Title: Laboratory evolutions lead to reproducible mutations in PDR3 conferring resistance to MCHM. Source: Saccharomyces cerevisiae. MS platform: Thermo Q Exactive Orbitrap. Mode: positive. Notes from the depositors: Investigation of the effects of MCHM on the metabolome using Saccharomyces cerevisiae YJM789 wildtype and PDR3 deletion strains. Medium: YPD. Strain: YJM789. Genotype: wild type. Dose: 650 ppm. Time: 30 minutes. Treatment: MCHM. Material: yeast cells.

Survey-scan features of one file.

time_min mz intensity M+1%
0.39 128.144 2.8e5 -
0.39 257.051 2.4e5 -
0.39 262.119 1.9e5 -
0.39 277.086 1.1e5 -
0.39 388.269 1.1e5 -
0.39 436.255 8.9e4 -
0.39 181.123 8.0e4 -
0.40 97.040 1.7e6 -
0.40 201.233 8.6e5 -
0.40 116.071 3.0e5 -
0.40 234.035 1.8e5 -
0.41 241.170 6.8e5 -
0.41 200.103 1.3e5 -
0.41 200.238 1.2e5 -
0.43 199.108 1.9e6 10
0.43 167.155 7.9e5 -
0.43 213.124 5.7e5 -
0.43 205.170 3.7e5 -
0.43 173.092 1.8e5 -
0.43 158.191 1.7e5 -
0.43 202.217 1.4e5 -
0.43 306.264 1.1e5 -
0.43 103.070 9.9e4 -
0.43 462.306 9.7e4 -
0.43 198.186 9.7e4 -
0.43 262.180 9.6e4 -
0.43 374.254 9.4e4 -
0.43 466.302 9.4e4 -
0.43 91.006 8.9e4 -
0.43 275.110 8.3e4 -
0.43 421.317 7.3e4 -
0.44 213.139 1.6e6 -
0.44 211.127 4.8e5 -
0.44 242.150 4.5e5 -
0.44 430.244 4.3e5 -
0.44 214.119 3.7e5 -
0.44 122.925 2.4e5 -
0.44 115.051 2.3e5 -
0.44 244.206 1.2e5 -
0.44 114.128 9.1e4 -
0.44 244.191 8.7e4 -
0.45 191.155 1.5e6 12
0.45 266.165 1.0e6 -
0.45 190.108 9.2e5 9
0.45 166.142 5.1e5 -
0.45 218.103 2.6e5 -
0.45 150.128 1.3e5 -
0.45 464.286 9.6e4 -
0.45 79.030 9.4e4 -
0.45 576.302 6.5e4 -
0.47 199.123 1.1e6 -
0.47 177.139 9.1e5 -
0.47 171.077 6.8e5 -
0.47 252.150 4.1e5 -
0.47 271.181 3.0e5 -
0.47 232.129 1.9e5 -
0.47 119.046 1.9e5 -
0.47 215.155 1.7e5 -
0.47 100.040 1.5e5 -
0.47 245.051 1.5e5 -
0.47 144.081 1.3e5 -
0.47 235.039 1.1e5 -
0.47 169.086 8.5e4 -
0.47 323.147 7.4e4 -
0.48 257.165 1.7e6 17
0.48 195.077 8.6e5 -
0.48 201.087 8.0e5 -
0.48 330.337 2.8e5 -
0.48 356.353 2.8e5 -
0.48 226.119 2.5e5 -
0.48 194.154 1.9e5 -
0.48 182.191 1.3e5 -
0.48 234.085 1.3e5 -
0.49 185.108 4.8e5 -
0.49 201.139 1.9e5 -
0.49 169.170 1.6e5 -
0.49 219.098 1.4e5 -
0.49 218.114 9.5e4 -
0.49 663.453 7.6e4 -
0.51 144.139 5.2e5 -
0.51 180.139 3.7e5 -
0.51 223.181 3.1e5 -
0.51 153.139 2.8e5 -
0.51 228.233 2.6e5 -
0.51 326.171 1.8e5 -
0.51 259.181 1.7e5 -
0.51 158.097 1.0e5 -
0.51 241.080 9.7e4 -
0.51 287.147 8.4e4 -
0.52 184.064 1.2e6 -
0.52 245.095 8.0e5 -
0.52 265.191 6.5e5 -
0.52 206.046 5.4e5 -
0.52 187.123 5.3e5 -
0.52 267.078 4.6e5 -
0.52 209.165 3.8e5 -
0.52 368.292 3.6e5 -
0.52 116.144 1.7e5 -
0.52 121.065 1.7e5 -
0.52 102.132 1.4e5 -
0.52 181.097 1.3e5 -
0.52 239.225 1.2e5 -
0.52 247.111 1.1e5 -
0.53 251.176 5.6e5 -
0.53 276.134 2.0e5 -
0.53 157.170 1.8e5 -
0.53 378.358 1.0e5 -
0.53 103.125 1.0e5 -
0.53 86.061 9.0e4 -
0.53 175.123 8.7e4 -
0.55 227.103 1.9e6 11
0.55 229.134 1.7e6 14
0.55 173.108 4.9e5 -
0.55 175.072 4.0e5 -
0.55 173.070 2.6e5 -
0.55 219.036 2.3e5 -
0.55 138.115 2.0e5 -
0.55 181.080 1.8e5 -
0.55 166.123 1.7e5 -
0.55 158.045 1.7e5 -
0.55 178.993 1.5e5 -
0.55 245.165 1.4e5 -
0.55 249.085 1.4e5 -
0.55 106.951 1.2e5 -
0.56 178.134 1.3e6 -
0.56 139.123 6.0e5 -
0.56 189.087 5.5e5 -
0.56 211.069 4.2e5 -
0.56 195.150 4.2e5 -
0.56 494.296 9.4e4 -
0.56 158.060 8.7e4 -
0.57 86.097 1.6e6 -
0.57 272.186 9.6e5 -
0.57 140.053 4.9e5 -
0.57 293.113 4.9e5 -
0.57 237.160 3.8e5 -
0.57 161.108 9.9e4 -
0.59 215.118 5.1e5 -
0.59 231.150 2.3e5 -
0.59 211.123 2.0e5 -
0.59 200.107 1.7e5 -
0.59 124.100 1.7e5 -
0.59 144.066 1.1e5 -
0.59 325.162 7.2e4 -
0.59 125.071 7.2e4 -
0.60 125.108 5.6e5 -
0.60 159.092 3.8e5 -
0.60 208.064 3.8e5 -
0.60 243.098 3.2e5 -
0.60 230.046 2.7e5 -
0.60 173.071 1.6e5 -
0.60 152.107 1.6e5 -
0.60 314.129 1.5e5 -
0.60 207.150 9.9e4 -
0.60 275.110 8.3e4 -
0.60 174.055 7.6e4 -
0.60 438.270 7.1e4 -
0.60 459.220 6.9e4 -
0.60 344.120 6.6e4 -
0.61 223.144 1.0e6 -
0.61 300.156 5.5e5 -
0.61 231.036 4.0e5 -
0.61 146.154 2.5e5 -
0.61 322.138 1.8e5 -
0.61 205.065 1.7e5 -
0.61 169.134 1.6e5 -
0.61 164.107 1.3e5 -
0.61 257.114 1.1e5 -
0.61 219.098 9.5e4 -
0.61 446.275 9.4e4 -
0.61 306.191 8.2e4 -
0.61 249.159 8.1e4 -
0.61 399.199 8.0e4 -
0.61 343.173 7.3e4 -
0.63 187.072 1.7e6 8
0.63 201.087 5.9e5 -
0.63 141.139 3.6e5 -
0.63 147.092 3.5e5 -
0.63 417.100 2.2e5 -
0.63 221.092 1.9e5 -
0.63 439.082 1.2e5 -
0.64 94.066 2.0e6 -
0.64 167.118 1.9e6 9
0.64 316.212 1.7e6 18
0.64 109.077 1.2e6 -
0.64 248.222 4.8e5 -
0.64 169.061 4.4e5 -
0.64 121.076 4.2e5 -
0.64 253.191 3.9e5 -
0.64 217.134 3.9e5 -
0.64 134.118 2.4e5 -
0.64 201.103 2.4e5 -
0.65 181.134 9.3e5 9
0.65 165.103 7.1e5 -
0.65 145.076 2.7e5 -
0.65 98.097 2.1e5 -
0.65 233.129 2.1e5 -
0.65 188.165 1.4e5 -
0.65 243.134 1.3e5 -
0.65 117.111 9.3e4 -
